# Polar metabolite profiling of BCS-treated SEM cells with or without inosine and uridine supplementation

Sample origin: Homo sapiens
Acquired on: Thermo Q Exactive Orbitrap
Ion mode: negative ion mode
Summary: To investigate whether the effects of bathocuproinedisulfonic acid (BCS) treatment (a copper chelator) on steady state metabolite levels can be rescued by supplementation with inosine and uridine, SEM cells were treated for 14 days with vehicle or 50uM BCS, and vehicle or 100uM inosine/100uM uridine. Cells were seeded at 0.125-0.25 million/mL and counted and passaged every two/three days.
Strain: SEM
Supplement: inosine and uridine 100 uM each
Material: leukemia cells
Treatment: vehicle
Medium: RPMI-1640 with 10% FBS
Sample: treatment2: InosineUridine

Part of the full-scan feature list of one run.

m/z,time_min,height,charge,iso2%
89.024,5.52,6.1e6,-,-
154.986,5.52,2.2e6,-,-
99.009,5.54,5.7e6,-,-
416.947,5.58,1.7e6,-,-
395.175,5.60,2.4e6,-,-
102.020,5.64,2.3e6,-,-
347.026,5.64,2.1e6,-,-
99.009,5.66,7.4e6,1,-
85.029,5.66,3.2e6,-,-
129.021,5.68,2.2e7,-,-
112.989,5.68,6.6e6,-,-
111.010,5.68,6.4e6,-,-
147.031,5.70,3.6e6,-,-
145.016,5.72,2.6e6,-,-
143.000,5.73,1.1e7,1,-
409.043,5.77,3.4e6,-,-
233.031,5.79,8.8e6,1,-
112.989,5.89,3.6e6,-,-
114.057,5.91,3.3e6,-,-
87.885,5.93,3.3e6,-,-
813.925,5.93,1.7e6,-,-
275.013,6.06,2.5e6,-,-
362.993,6.08,3.3e6,-,-
173.010,6.14,1.6e7,1,-
89.024,6.14,3.6e6,-,-
254.016,6.14,2.2e6,1,-
159.012,6.14,1.7e6,-,-
365.036,6.14,1.7e6,1,-
128.037,6.16,8.0e6,1,-
75.009,6.16,5.0e6,-,-
275.021,6.16,2.0e6,1,-
275.041,6.18,5.3e6,1,-
147.031,6.18,3.0e6,-,-
586.992,6.22,3.8e6,1,-
115.005,6.27,1.6e6,-,-
364.991,6.31,6.1e6,1,9
101.025,6.31,2.2e6,-,-
189.022,6.31,1.9e6,-,-
391.033,6.33,1.9e7,1,4
390.036,6.33,4.5e6,-,-
